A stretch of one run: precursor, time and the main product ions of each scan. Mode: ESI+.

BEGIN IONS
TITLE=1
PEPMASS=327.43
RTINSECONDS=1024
295.1163 999
309.0108 897
172.9425 580
250.7805 554
233.1354 343
277.0029 323
271.0073 197
117.0147 192
290.9835 169
310.1402 167
123.0465 145
273.1873 141
230.2088 139
229.2149 137
210.1917 135
199.0723 124
171.0068 114
221.1587 106
228.2623 97
318.7386 96
217.1535 88
235.2752 81
END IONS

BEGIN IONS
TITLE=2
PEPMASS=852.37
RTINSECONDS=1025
671.4099 999
705.4165 834
672.4993 316
706.4977 314
649.3760 81
688.3066 74
507.4066 35
791.2078 26
END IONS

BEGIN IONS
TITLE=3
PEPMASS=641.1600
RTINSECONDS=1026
623.1094 999
523.8892 268
478.9437 175
515.1189 170
497.0217 166
514.3676 160
495.9234 85
605.3398 58
397.7672 54
369.9961 42
480.1775 42
495.0042 41
493.3108 34
468.4622 31
513.1554 25
354.2377 21
469.3180 21
END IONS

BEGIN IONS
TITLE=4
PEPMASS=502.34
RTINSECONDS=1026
270.1220 999
268.0403 995
269.2679 233
271.1096 95
484.3132 51
443.0466 20
END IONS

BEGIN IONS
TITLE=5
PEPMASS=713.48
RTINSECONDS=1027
493.3349 999
565.4192 572
494.3253 276
313.2027 253
370.1978 232
566.5855 193
595.1294 123
509.2860 70
371.3805 45
547.3604 44
584.3956 42
587.2305 42
613.2026 37
596.3524 36
695.4714 34
314.2354 31
486.2259 28
588.1785 26
537.4052 26
578.0014 25
677.2073 24
593.3705 24
END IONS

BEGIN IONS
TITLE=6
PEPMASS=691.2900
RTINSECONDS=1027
673.2698 999
672.5689 915
655.3461 823
659.4037 744
463.4252 517
361.2434 507
462.3308 505
573.3102 500
646.3842 474
490.5330 447
654.4288 424
647.2221 395
621.2348 378
520.2807 368
461.0177 353
608.2814 327
645.7631 325
681.3726 309
558.3438 286
497.0671 273
562.4047 271
525.5876 268
END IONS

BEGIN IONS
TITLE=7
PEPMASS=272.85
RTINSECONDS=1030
99.9681 999
254.2830 498
255.1568 219
101.0706 57
218.9839 39
89.9563 35
87.0227 32
174.1048 31
245.2016 25
237.2983 24
215.1310 21
END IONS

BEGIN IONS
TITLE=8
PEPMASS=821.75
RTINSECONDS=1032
803.3959 999
561.3568 457
485.2675 330
785.0864 309
804.5077 279
579.2620 217
550.9640 205
412.9314 204
793.4246 191
499.4142 164
761.1202 158
789.3466 156
572.9481 148
648.8922 139
593.4584 135
747.5903 132
417.7726 128
762.2970 127
296.1057 116
786.2784 116
705.2197 114
664.8495 113
END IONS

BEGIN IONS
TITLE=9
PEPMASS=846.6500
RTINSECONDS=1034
697.4202 999
698.4772 328
696.4096 233
527.2878 223
526.3062 144
470.3328 143
555.2225 105
469.3073 95
370.2758 86
371.2896 61
554.1301 52
528.3132 51
716.3525 50
699.5592 50
511.2881 44
471.3005 39
827.3237 28
510.3217 24
556.2131 23
586.3834 22
565.4084 21
END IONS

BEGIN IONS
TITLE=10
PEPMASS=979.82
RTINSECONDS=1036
907.4050 999
906.2915 894
908.4208 342
920.8040 208
961.8097 205
921.8641 204
841.8774 177
848.4427 166
696.4485 165
671.6857 159
501.1297 152
825.5841 150
950.3093 148
509.3714 130
933.1545 127
943.6478 116
751.3544 114
607.6522 114
961.0621 111
672.5459 110
944.8387 106
925.3010 105
END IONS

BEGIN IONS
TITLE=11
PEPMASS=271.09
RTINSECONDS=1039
253.2104 999
211.1841 634
229.0761 244
183.1832 243
243.2471 233
199.1786 232
173.1291 221
134.9837 203
225.1853 175
215.0761 146
202.2105 136
147.0031 132
193.0818 127
164.9455 126
187.1821 118
159.1736 110
213.1861 83
268.9554 82
207.0275 78
217.2548 78
226.9605 77
223.2583 73
END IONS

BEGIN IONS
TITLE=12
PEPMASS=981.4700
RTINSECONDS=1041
907.4478 999
906.4292 861
908.4558 430
909.4540 113
849.3577 93
850.3098 82
658.4938 64
945.4969 46
867.2339 43
868.2550 33
848.6610 30
775.4114 29
944.4553 28
776.3372 28
851.4011 27
676.2638 27
659.4623 25
942.4467 23
943.5007 22
949.4281 20
END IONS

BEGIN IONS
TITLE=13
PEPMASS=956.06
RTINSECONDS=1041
719.2813 999
920.3307 618
895.5291 461
919.4529 353
927.7714 281
912.7028 233
928.6466 232
601.9186 180
911.5735 169
884.5143 162
800.8782 160
700.8082 152
829.6409 148
843.0750 142
687.4854 133
937.3702 120
612.5432 118
923.6027 111
772.9197 107
896.8519 102
870.3240 101
938.7380 100
END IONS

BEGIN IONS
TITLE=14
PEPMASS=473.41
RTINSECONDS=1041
304.1528 999
246.0943 987
305.2177 141
247.2188 108
232.1567 60
250.1912 47
END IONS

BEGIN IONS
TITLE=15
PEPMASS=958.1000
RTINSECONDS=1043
719.2714 999
720.3080 917
921.2015 516
721.2329 237
687.5459 197
922.2358 189
519.2484 187
604.3278 150
701.4181 126
603.2030 117
940.3523 111
920.1720 110
520.1614 93
337.1103 86
492.4166 70
941.2089 67
885.5287 66
827.1794 64
702.4208 62
926.3704 62
335.1241 61
521.1174 60
END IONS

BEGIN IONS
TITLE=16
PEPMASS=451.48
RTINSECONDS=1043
419.2515 999
282.0974 884
250.0965 356
170.0657 97
208.1992 38
224.2594 29
END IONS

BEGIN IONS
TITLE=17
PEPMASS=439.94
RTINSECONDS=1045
421.1362 999
404.4065 774
411.2696 699
253.2960 493
383.9565 405
341.0421 400
409.3184 398
422.0686 393
394.1621 377
393.1046 372
407.4802 345
196.9535 296
304.7225 289
383.2194 283
286.3110 283
380.4006 275
233.2939 265
423.1508 265
395.2000 261
386.4664 249
405.4419 245
251.0878 239
END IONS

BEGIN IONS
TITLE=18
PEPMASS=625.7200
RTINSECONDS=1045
513.3582 999
375.2336 781
287.1607 586
391.2569 437
271.1124 349
553.3623 332
419.2950 315
347.1501 215
514.4653 207
243.1949 187
303.1798 176
331.1913 168
315.2401 147
198.9969 132
554.2955 119
499.2129 119
581.2019 111
359.3038 109
376.2311 108
397.9698 80
257.1893 76
392.3937 75
END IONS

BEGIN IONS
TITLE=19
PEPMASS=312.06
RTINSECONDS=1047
294.2186 999
276.1559 607
304.2969 450
283.8746 301
280.3074 279
304.9126 275
102.0351 266
165.1256 239
240.1361 215
293.1502 195
296.2383 170
174.1345 157
100.0055 125
189.1300 114
202.2302 103
184.1758 97
220.2513 71
177.1519 64
185.0151 60
106.0572 37
END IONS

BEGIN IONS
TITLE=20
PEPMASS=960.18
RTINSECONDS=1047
720.2736 999
719.1835 367
923.3854 266
921.2875 190
721.3020 144
885.5132 135
337.0943 132
922.5399 117
521.1663 116
688.1720 91
722.4946 90
522.1556 62
494.5085 57
927.6553 53
941.3606 41
924.4257 41
769.2756 35
845.5176 34
604.0013 32
846.4574 30
703.4192 30
902.2983 30
END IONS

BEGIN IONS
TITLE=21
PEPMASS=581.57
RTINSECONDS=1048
469.4249 999
331.2842 660
243.0995 479
347.2522 388
509.2646 291
375.2690 262
545.3107 232
287.2332 232
199.0412 229
470.4552 185
448.3171 178
271.1365 171
214.9620 165
563.1061 160
315.2464 159
510.3544 128
257.2582 124
259.2608 124
546.1701 116
468.7994 96
303.2623 93
199.9556 76
END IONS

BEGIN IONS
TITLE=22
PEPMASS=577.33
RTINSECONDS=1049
373.0562 999
559.1637 342
349.2344 116
560.2536 112
366.1569 65
211.9993 61
348.3562 40
347.1960 33
251.2617 31
446.9789 22
END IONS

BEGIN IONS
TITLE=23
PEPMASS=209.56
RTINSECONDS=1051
191.1952 999
167.1438 688
138.9795 567
131.0202 231
181.1405 211
189.1001 187
163.1425 162
125.0016 152
181.9678 144
135.1693 120
121.1413 117
153.0779 116
132.9643 108
178.8359 100
166.1176 96
138.1725 90
131.9562 71
124.0786 70
134.1342 68
155.0616 67
105.1001 64
110.0464 55
END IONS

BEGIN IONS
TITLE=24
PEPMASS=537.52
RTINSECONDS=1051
425.2625 999
287.2309 516
199.0378 260
426.3302 246
465.1742 238
271.1841 229
331.2552 181
303.2979 161
243.1664 124
215.1016 112
227.2279 87
466.3463 86
259.2036 77
519.3171 74
171.1576 72
288.1917 71
505.2368 57
520.5316 49
212.9910 43
185.2004 41
199.9960 32
479.4666 31
END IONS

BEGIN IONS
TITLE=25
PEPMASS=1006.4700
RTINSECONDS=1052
835.3534 999
595.2839 752
836.4786 523
977.5232 248
596.2709 234
625.2411 178
978.5382 152
852.4009 141
892.3302 127
893.3329 113
722.3189 84
853.5731 77
987.6145 77
626.1991 56
723.3945 47
682.2853 47
577.3142 46
482.2481 45
385.2699 44
988.7062 43
451.3230 43
585.2891 42
END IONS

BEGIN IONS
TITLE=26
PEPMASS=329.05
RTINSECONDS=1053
269.2594 999
297.3291 939
293.2313 777
311.2609 493
275.2238 307
320.2535 287
301.3347 211
234.0332 146
251.0182 145
104.8564 111
327.2817 95
174.8963 87
191.0314 73
215.0046 72
284.8917 66
188.1592 57
259.1720 52
276.2241 52
171.1393 48
266.8486 48
257.9779 42
231.2213 39
END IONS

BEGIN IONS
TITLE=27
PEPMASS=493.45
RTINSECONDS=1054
381.1731 999
243.1516 272
382.3244 190
171.1024 142
421.2636 129
287.3074 129
155.0687 103
259.1740 98
422.3224 72
215.1527 72
475.3697 70
265.2044 46
199.0975 45
213.7687 38
461.3870 33
244.1118 31
457.3003 29
229.7680 26
227.1172 24
200.0132 23
183.0441 23
334.9188 22
END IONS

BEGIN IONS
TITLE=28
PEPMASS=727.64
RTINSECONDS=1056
493.2982 999
579.4273 699
313.1349 225
580.4443 220
494.3286 211
370.2455 184
509.4303 98
595.2036 74
709.4537 48
561.4120 39
510.4157 29
596.5256 23
598.5323 23
314.2170 23
371.1839 22
409.4414 21
551.4769 21
END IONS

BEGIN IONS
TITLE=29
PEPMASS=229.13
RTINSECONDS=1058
151.0770 999
107.8746 150
211.0944 125
145.1225 106
105.0961 92
161.0896 80
109.0971 76
116.9985 74
173.0601 64
194.2203 62
201.1714 58
187.1620 45
86.8905 37
197.9993 33
133.1714 32
156.9377 22
146.9091 22
END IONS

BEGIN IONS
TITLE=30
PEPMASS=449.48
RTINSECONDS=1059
337.1990 999
215.1010 154
338.2526 140
199.0302 133
243.1667 69
377.3377 67
431.2528 56
200.0709 30
185.7863 30
155.0733 25
417.3304 22
379.0634 21
END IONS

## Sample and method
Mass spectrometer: LTQ Advantage Max spectrometer
Run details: run type: standard; method: LTQ Advantage Max
Dataset: Cyanobacteria, secondary metabolites
